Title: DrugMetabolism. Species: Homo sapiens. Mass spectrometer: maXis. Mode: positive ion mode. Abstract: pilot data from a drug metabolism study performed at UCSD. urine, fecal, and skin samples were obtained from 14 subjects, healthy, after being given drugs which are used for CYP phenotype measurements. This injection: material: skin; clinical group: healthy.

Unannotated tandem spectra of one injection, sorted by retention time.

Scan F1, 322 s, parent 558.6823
87.0379(3%) 89.0566(2%) 133.0829(8%) 144.0772(4%) 166.0867(4%) 177.1115(4%) 188.1005(3%) 210.1190(3%) 254.1394(2%) 283.1536(2%) 298.1669(2%) 300.2292(3%) 366.2660(2%) 551.3574(2%) 551.6859(2%) 555.3876(13%) 556.3858(11%) 558.6807(100%)

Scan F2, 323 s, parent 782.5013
89.0547(1%) 133.0829(2%) 166.0891(1%) 177.1105(2%) 221.1375(1%) 243.1526(1%) 771.5126(1%) 772.0079(1%) 780.0218(10%) 780.5245(9%) 782.4999(100%)

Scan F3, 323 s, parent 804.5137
89.0553(1%) 133.0830(2%) 166.0893(1%) 177.1111(1%) 232.1298(1%) 265.1646(1%) 283.2621(1%) 772.0084(1%) 802.0352(8%) 802.5384(8%) 804.5132(100%)

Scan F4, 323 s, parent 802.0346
89.0541(21%) 133.0838(17%) 144.0782(13%) 166.0896(8%) 177.1110(18%) 188.1023(15%) 221.1339(6%) 283.2639(11%) 313.3143(6%) 760.4883(10%) 760.9899(8%) 771.5060(19%) 772.0114(11%) 773.0018(6%) 793.5187(6%) 794.0240(7%) 799.5632(7%) 802.0372(100%)

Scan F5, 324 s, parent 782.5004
89.0542(1%) 133.0830(2%) 166.0894(1%) 177.1111(1%) 188.1011(1%) 313.3094(1%) 344.2529(1%) 749.4932(1%) 750.0005(1%) 750.5035(1%) 772.0041(1%) 779.5443(1%) 780.0229(10%) 780.4352(1%) 780.5247(8%) 782.5002(100%)

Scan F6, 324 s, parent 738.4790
89.0551(2%) 133.0823(3%) 144.0736(1%) 155.0990(1%) 177.1098(3%) 188.1029(1%) 199.1241(1%) 221.1376(1%) 243.1493(1%) 265.1646(1%) 283.2629(1%) 313.3129(1%) 727.4805(1%) 735.9970(7%) 736.4960(5%) 738.4739(100%)

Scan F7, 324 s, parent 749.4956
89.0551(44%) 133.0832(53%) 166.0865(25%) 177.1090(32%) 188.1012(37%) 210.1153(26%) 232.1277(31%) 254.1420(18%) 276.1567(18%) 344.2532(16%) 366.2664(16%) 716.4661(18%) 716.9552(18%) 746.4621(100%) 746.9601(98%) 747.4682(73%) 747.9648(28%) 749.4952(61%)

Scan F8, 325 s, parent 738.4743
89.0548(1%) 133.0827(2%) 177.1123(1%) 188.1005(1%) 221.1369(1%) 727.4833(1%) 727.9835(1%) 728.4875(1%) 735.9965(10%) 736.4990(9%) 738.4736(100%)

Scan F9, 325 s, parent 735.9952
89.0548(16%) 117.0865(6%) 133.0840(18%) 144.0756(7%) 166.0908(7%) 177.1113(13%) 188.1024(6%) 210.1162(7%) 221.1373(6%) 276.1570(8%) 313.3109(6%) 377.2120(7%) 705.4722(8%) 727.4881(11%) 727.9854(7%) 733.5201(11%) 734.0180(6%) 735.9944(100%)

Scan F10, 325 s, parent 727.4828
89.0545(52%) 133.0840(65%) 166.0882(40%) 177.1098(54%) 188.1015(27%) 210.1176(25%) 221.1386(19%) 232.1283(27%) 254.1381(29%) 276.1574(22%) 313.3123(16%) 344.2515(17%) 377.2212(16%) 724.4462(100%) 724.9500(87%) 725.4506(49%) 725.9500(36%) 727.4871(38%)

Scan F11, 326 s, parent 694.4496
89.0553(1%) 124.0782(1%) 133.0825(2%) 166.0882(1%) 177.1107(2%) 199.1248(1%) 221.1379(1%) 232.1293(1%) 243.1527(1%) 683.4572(1%) 683.9557(1%) 691.4986(1%) 691.9684(7%) 692.4723(5%) 694.4479(100%)

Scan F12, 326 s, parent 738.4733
89.0548(3%) 133.0825(1%) 144.0704(1%) 166.0885(1%) 177.1144(1%) 188.1029(1%) 210.1165(1%) 344.2538(1%) 377.2131(1%) 694.4427(1%) 705.4688(1%) 705.9937(1%) 727.4850(1%) 728.0038(1%) 735.5221(22%) 735.9960(6%) 736.5189(15%) 738.4733(100%)

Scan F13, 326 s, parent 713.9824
89.0551(16%) 133.0826(25%) 144.0751(6%) 166.0886(7%) 177.1116(16%) 188.1028(14%) 210.1137(6%) 221.1365(11%) 232.1295(6%) 254.1378(6%) 357.3391(5%) 377.2120(7%) 683.9656(8%) 705.4639(9%) 705.9791(11%) 706.4691(5%) 711.5193(8%) 713.9814(100%)

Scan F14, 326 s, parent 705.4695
89.0550(20%) 133.0833(48%) 144.0733(20%) 166.0882(29%) 177.1093(28%) 188.1007(29%) 210.1149(18%) 221.1389(18%) 232.1282(13%) 322.2416(17%) 344.2554(14%) 672.4306(17%) 672.9335(20%) 702.4340(100%) 702.9353(79%) 703.4395(43%) 703.9383(24%) 705.4758(31%)

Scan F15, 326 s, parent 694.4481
89.0556(1%) 133.0827(2%) 166.0878(1%) 177.1106(1%) 188.1021(1%) 221.1379(1%) 661.4409(1%) 661.9441(1%) 683.4573(1%) 683.9558(1%) 684.4564(1%) 691.4963(4%) 691.9697(9%) 692.4741(7%) 694.4467(100%)

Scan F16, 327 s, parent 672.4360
89.0549(2%) 133.0829(2%) 144.0736(1%) 166.0886(1%) 177.1100(2%) 221.1365(1%) 661.4434(1%) 661.9447(1%) 669.9568(6%) 670.4578(4%) 672.4341(100%)

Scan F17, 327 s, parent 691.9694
89.0540(43%) 133.0811(25%) 144.0756(8%) 166.0869(15%) 177.1084(23%) 188.1020(26%) 210.1155(13%) 221.1376(21%) 232.1262(14%) 276.1553(8%) 333.1884(7%) 377.2177(10%) 661.4501(14%) 683.4585(9%) 683.9564(16%) 684.4537(7%) 689.4839(8%) 691.9711(100%)

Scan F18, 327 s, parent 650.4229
89.0544(1%) 133.0830(3%) 155.0952(1%) 177.1098(2%) 188.1015(1%) 199.1242(1%) 221.1378(1%) 639.4305(2%) 639.9326(1%) 647.3416(1%) 647.4706(4%) 647.9435(6%) 648.3473(1%) 648.4493(5%) 650.4215(100%)

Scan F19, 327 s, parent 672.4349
89.0546(1%) 133.0832(2%) 144.0741(1%) 166.0882(1%) 177.1105(1%) 188.1031(1%) 210.1154(1%) 221.1366(1%) 232.1293(1%) 661.4428(1%) 661.9490(1%) 669.9575(6%) 670.4592(5%) 672.4340(100%)

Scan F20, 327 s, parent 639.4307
89.0554(89%) 133.0822(100%) 144.0724(41%) 166.0886(47%) 177.1097(55%) 188.1023(45%) 210.1148(37%) 221.1379(23%) 232.1290(41%) 254.1421(40%) 276.1546(20%) 322.2416(27%) 344.2549(24%) 377.2124(23%) 636.3941(48%) 636.9008(25%) 637.3969(20%) 639.4293(42%)

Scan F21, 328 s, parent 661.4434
89.0544(63%) 133.0831(68%) 144.0742(23%) 166.0894(24%) 177.1087(39%) 188.1017(37%) 210.1157(23%) 221.1345(24%) 232.1306(33%) 276.1539(20%) 549.3193(19%) 628.4071(17%) 628.9079(29%) 658.4073(100%) 658.9080(96%) 659.4077(46%) 659.9120(20%) 661.4399(30%)

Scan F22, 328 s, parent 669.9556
89.0562(16%) 133.0831(32%) 166.0862(8%) 177.1103(23%) 188.1015(17%) 210.1204(9%) 221.1395(17%) 232.1292(12%) 300.2272(7%) 322.2395(9%) 377.2166(7%) 589.4351(9%) 639.4363(14%) 639.9397(14%) 661.4443(13%) 661.9418(12%) 662.4528(8%) 669.9575(100%)

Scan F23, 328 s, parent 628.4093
89.0548(2%) 133.0826(2%) 155.0960(1%) 166.0877(1%) 177.1109(2%) 188.1015(1%) 199.1221(1%) 221.1383(1%) 265.1624(1%) 545.4058(1%) 617.4185(2%) 617.9196(2%) 625.9313(5%) 626.4316(5%) 628.4091(100%)

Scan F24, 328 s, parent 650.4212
89.0541(1%) 133.0835(2%) 144.0749(1%) 166.0877(1%) 177.1129(2%) 188.0999(1%) 210.1121(1%) 232.1294(1%) 254.1414(1%) 337.1077(1%) 639.4318(2%) 639.9260(1%) 647.3419(2%) 647.4714(12%) 647.9448(5%) 648.3445(1%) 648.4616(6%) 650.4217(100%)

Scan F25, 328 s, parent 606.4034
89.0551(3%) 117.0875(1%) 124.0783(1%) 133.0827(4%) 144.0739(1%) 155.0974(1%) 177.1108(4%) 188.0998(1%) 199.1256(2%) 221.1377(2%) 243.1519(1%) 265.1640(1%) 595.4052(1%) 595.9052(1%) 603.4445(16%) 603.9191(3%) 604.4426(7%) 606.3958(100%)

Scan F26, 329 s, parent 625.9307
89.0548(18%) 133.0828(18%) 144.0735(4%) 155.0961(4%) 166.0865(7%) 177.1115(12%) 188.1031(8%) 210.1158(7%) 221.1382(9%) 232.1296(5%) 540.0076(5%) 545.4013(8%) 617.4190(15%) 617.9239(5%) 622.0287(44%) 623.0316(100%) 624.0344(15%) 625.9307(38%)

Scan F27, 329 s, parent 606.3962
89.0549(2%) 133.0830(2%) 166.0882(1%) 177.1106(3%) 221.1382(1%) 483.2797(1%) 595.4051(2%) 595.9091(1%) 603.4449(10%) 603.9180(4%) 604.4370(4%) 606.3952(100%)

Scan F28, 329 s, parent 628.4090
89.0549(1%) 133.0825(1%) 144.0729(1%) 166.0881(1%) 177.1123(1%) 188.1030(1%) 210.1171(1%) 232.1288(1%) 254.1417(1%) 545.3981(1%) 546.4069(1%) 595.4008(1%) 595.9100(1%) 617.4174(2%) 617.9128(1%) 625.9289(3%) 626.4268(3%) 628.4086(100%)

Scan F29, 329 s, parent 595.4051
85.0964(27%) 89.0549(100%) 133.0838(89%) 144.0738(56%) 166.0879(92%) 177.1111(63%) 188.1015(65%) 210.1138(64%) 221.1394(25%) 232.1288(24%) 254.1426(51%) 276.1553(33%) 344.2556(19%) 421.2381(19%) 483.2768(24%) 592.3680(31%) 592.8700(26%) 595.4107(38%)

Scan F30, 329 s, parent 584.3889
89.0548(4%) 133.0824(4%) 144.0741(1%) 155.0989(1%) 166.0894(1%) 177.1110(3%) 188.1012(1%) 199.1241(1%) 210.1174(1%) 221.1376(2%) 243.1476(1%) 573.3937(1%) 573.8886(1%) 581.9058(2%) 582.4059(2%) 584.3821(100%)

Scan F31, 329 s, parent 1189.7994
1168.8411(1%) 1184.8391(1%) 1185.8508(3%) 1186.6407(1%) 1186.8389(2%) 1187.8434(1%) 1189.7991(100%)

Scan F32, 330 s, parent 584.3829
89.0545(1%) 133.0829(2%) 144.0739(1%) 166.0869(1%) 177.1102(2%) 188.1028(1%) 199.1265(1%) 210.1148(1%) 221.1376(1%) 232.1289(1%) 254.1427(1%) 573.3917(2%) 573.8946(1%) 581.9040(3%) 582.4041(3%) 584.3827(100%)

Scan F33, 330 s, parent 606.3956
89.0557(1%) 133.0837(1%) 177.1107(2%) 188.1008(1%) 210.1127(1%) 232.1286(1%) 243.1507(1%) 276.1571(1%) 309.2816(1%) 595.4051(1%) 595.9064(1%) 603.4445(4%) 603.9157(2%) 604.4204(3%) 606.3957(100%)

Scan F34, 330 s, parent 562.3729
89.0548(3%) 133.0828(4%) 146.0909(1%) 155.0973(1%) 165.0859(1%) 177.1098(4%) 188.0991(1%) 199.1249(1%) 207.1352(3%) 221.1376(2%) 266.1503(1%) 267.1563(1%) 551.3786(2%) 551.8798(1%) 559.4175(11%) 559.8923(1%) 560.4195(5%) 562.3693(100%)

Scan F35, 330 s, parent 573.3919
89.0551(95%) 133.0835(100%) 144.0748(36%) 166.0883(82%) 177.1098(60%) 188.1015(51%) 210.1132(44%) 221.1369(32%) 232.1284(45%) 254.1434(33%) 276.1565(24%) 344.2538(18%) 377.2154(29%) 461.2696(36%) 570.3566(53%) 570.4059(44%) 571.4025(29%) 573.3887(35%)

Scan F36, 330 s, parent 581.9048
89.0548(44%) 133.0831(38%) 144.0737(19%) 166.0888(13%) 177.1103(42%) 188.1039(17%) 199.1271(11%) 221.1382(21%) 232.1293(14%) 254.1439(12%) 377.2131(13%) 461.2677(16%) 551.3781(15%) 573.3907(56%) 573.8902(30%) 579.3908(15%) 580.3956(18%) 581.9041(100%)

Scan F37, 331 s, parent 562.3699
89.0553(2%) 133.0831(3%) 144.0732(1%) 166.0883(1%) 177.1102(2%) 188.1009(1%) 207.0990(1%) 207.1351(2%) 221.1370(1%) 265.2529(1%) 298.1382(1%) 439.2546(1%) 551.3779(1%) 551.8810(1%) 559.4169(2%) 559.8908(2%) 560.3984(2%) 562.3692(100%)

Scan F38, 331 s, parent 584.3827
89.0552(1%) 133.0835(2%) 144.0773(1%) 166.0872(1%) 177.1113(2%) 188.1020(1%) 221.1376(1%) 232.1319(1%) 254.1428(1%) 366.2629(1%) 551.3804(1%) 551.8757(1%) 573.3941(1%) 573.8932(1%) 581.4139(1%) 581.9068(2%) 582.4102(2%) 584.3825(100%)

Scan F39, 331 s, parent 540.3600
85.0958(1%) 89.0544(3%) 102.0635(1%) 124.0779(1%) 133.0830(5%) 155.0981(2%) 166.0877(1%) 177.1107(4%) 188.1016(1%) 199.1256(1%) 210.1164(1%) 221.1377(2%) 497.2796(1%) 529.3656(1%) 529.8702(1%) 537.8768(1%) 538.3798(1%) 540.3562(100%)

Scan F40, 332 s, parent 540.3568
89.0546(2%) 133.0832(3%) 144.0756(1%) 177.1115(2%) 199.1241(1%) 210.1154(1%) 221.1366(1%) 254.1415(1%) 417.2390(1%) 497.2750(1%) 529.3661(1%) 529.8661(1%) 537.8785(1%) 538.3760(1%) 540.3557(100%)

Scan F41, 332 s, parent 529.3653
89.0546(35%) 133.0822(33%) 144.0731(18%) 166.0878(30%) 177.1109(23%) 188.1007(16%) 210.1140(17%) 221.1378(9%) 232.1303(15%) 251.0505(16%) 254.1398(10%) 325.1320(11%) 333.1904(8%) 377.2190(10%) 417.2422(14%) 526.3792(100%) 527.3805(32%) 529.3629(21%)

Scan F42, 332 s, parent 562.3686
89.0548(2%) 133.0803(3%) 166.0862(1%) 177.1113(1%) 207.0958(1%) 207.1347(10%) 251.1269(2%) 267.1548(2%) 298.1387(2%) 309.2816(3%) 395.2346(1%) 483.3681(1%) 529.3671(1%) 551.3773(3%) 551.8878(1%) 559.4108(1%) 560.3907(2%) 562.3694(100%)

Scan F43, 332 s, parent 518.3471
89.0544(4%) 124.0784(1%) 133.0831(3%) 155.0944(1%) 166.0885(1%) 177.1105(4%) 199.1270(1%) 221.1380(1%) 232.1299(1%) 243.1510(1%) 309.2775(1%) 395.2253(1%) 507.3537(1%) 507.8541(1%) 515.3886(2%) 515.8673(1%) 516.3963(1%) 518.3429(100%)

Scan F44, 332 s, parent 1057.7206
1053.7673(3%) 1054.7668(1%) 1057.7203(100%)

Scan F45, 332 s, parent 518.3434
89.0553(2%) 133.0836(2%) 155.0951(1%) 166.0891(1%) 177.1096(2%) 188.1011(1%) 199.1221(1%) 210.1141(1%) 254.1420(1%) 309.2793(1%) 395.2277(1%) 507.3531(1%) 507.8524(1%) 515.3904(1%) 515.8707(1%) 516.3600(1%) 516.3896(1%) 518.3431(100%)

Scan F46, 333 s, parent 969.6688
965.7180(3%) 966.7281(1%) 969.6693(100%)

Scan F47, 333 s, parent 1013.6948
1009.7438(3%) 1010.7385(1%) 1013.6945(100%)

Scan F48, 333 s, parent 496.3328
87.0389(1%) 89.0544(3%) 124.0769(1%) 133.0828(3%) 144.0746(1%) 146.0928(1%) 155.0976(1%) 166.0891(1%) 177.1097(2%) 188.0989(1%) 199.1246(1%) 210.1157(1%) 221.1361(1%) 254.1461(1%) 373.2148(1%) 377.2161(1%) 493.3302(1%) 496.3303(100%)

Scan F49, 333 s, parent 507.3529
85.0984(34%) 89.0557(100%) 113.1300(18%) 133.0821(85%) 144.0776(27%) 166.0896(53%) 177.1105(38%) 188.1005(84%) 210.1154(54%) 221.1389(20%) 232.1313(40%) 300.2265(26%) 310.2831(36%) 333.1834(23%) 377.2092(20%) 384.2334(19%) 395.2290(36%) 507.3531(23%)

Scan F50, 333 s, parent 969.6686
965.7199(2%) 966.7244(1%) 969.6689(100%)

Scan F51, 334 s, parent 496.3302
89.0546(2%) 133.0829(2%) 144.0739(1%) 155.0977(1%) 166.0874(1%) 177.1120(1%) 188.1057(1%) 210.1145(1%) 221.1376(1%) 232.1309(1%) 334.1975(1%) 373.2136(1%) 381.2887(1%) 485.3435(1%) 485.8405(1%) 494.3533(1%) 496.3294(100%)

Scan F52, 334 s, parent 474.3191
89.0554(3%) 124.0766(1%) 133.0822(6%) 155.0956(2%) 177.1107(3%) 199.1227(2%) 217.1438(2%) 221.1397(2%) 239.2365(1%) 251.0466(2%) 307.1095(3%) 313.2748(2%) 363.1695(4%) 419.2365(3%) 455.3753(3%) 456.3798(1%) 471.8059(1%) 474.3170(100%)

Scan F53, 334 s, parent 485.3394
83.0786(15%) 85.0953(16%) 89.0545(51%) 133.0826(59%) 144.0692(26%) 166.0883(63%) 177.1101(44%) 188.1031(30%) 210.1151(23%) 243.1518(22%) 333.1902(18%) 373.2118(34%) 373.7141(20%) 377.2151(16%) 464.3708(18%) 482.3533(63%) 482.3948(17%) 483.3687(100%)

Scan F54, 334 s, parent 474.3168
89.0567(3%) 125.0916(1%) 166.0855(1%) 169.1969(1%) 177.1095(1%) 191.1741(1%) 199.1288(1%) 217.1440(3%) 239.2363(2%) 251.0455(2%) 307.1111(3%) 313.2718(5%) 314.2760(1%) 363.1728(5%) 419.2293(3%) 455.3732(9%) 456.3790(2%) 474.3176(100%)

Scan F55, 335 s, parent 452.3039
81.0679(2%) 95.0834(2%) 115.1069(2%) 117.0900(4%) 124.0753(2%) 133.0835(4%) 141.1248(2%) 151.1110(2%) 161.0948(3%) 199.1224(2%) 360.2801(3%) 395.2980(2%) 433.3265(2%) 435.3251(4%) 436.3327(3%) 449.3228(9%) 450.3293(7%) 452.3042(100%)

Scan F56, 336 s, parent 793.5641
789.6107(1%) 793.5641(100%)

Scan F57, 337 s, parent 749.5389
749.5382(100%)

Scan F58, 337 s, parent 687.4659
89.0559(1%) 117.0856(1%) 125.1299(1%) 133.0830(4%) 146.0901(1%) 309.1978(1%) 313.3096(1%) 377.3369(1%) 421.2545(1%) 423.3701(1%) 684.0988(1%) 684.4949(2%) 684.5359(1%) 685.4393(7%) 685.4809(6%) 685.7614(8%) 685.9454(3%) 687.4659(100%)

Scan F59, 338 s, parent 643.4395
89.0560(3%) 95.0788(1%) 108.0832(3%) 115.0720(1%) 117.0869(1%) 133.0814(1%) 157.1185(1%) 175.1306(2%) 195.1435(1%) 201.1265(1%) 233.1806(1%) 371.2375(1%) 640.4263(5%) 640.4727(3%) 640.9253(4%) 641.4545(5%) 641.9197(3%) 643.4398(100%)

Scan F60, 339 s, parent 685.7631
89.0549(12%) 117.0866(4%) 133.0827(24%) 155.1745(3%) 177.1106(12%) 188.1049(3%) 221.1389(5%) 254.1417(5%) 313.3077(6%) 357.3378(4%) 371.2257(3%) 459.2818(4%) 507.2774(3%) 682.5128(4%) 683.5283(23%) 683.7746(14%) 684.1102(10%) 685.7625(100%)
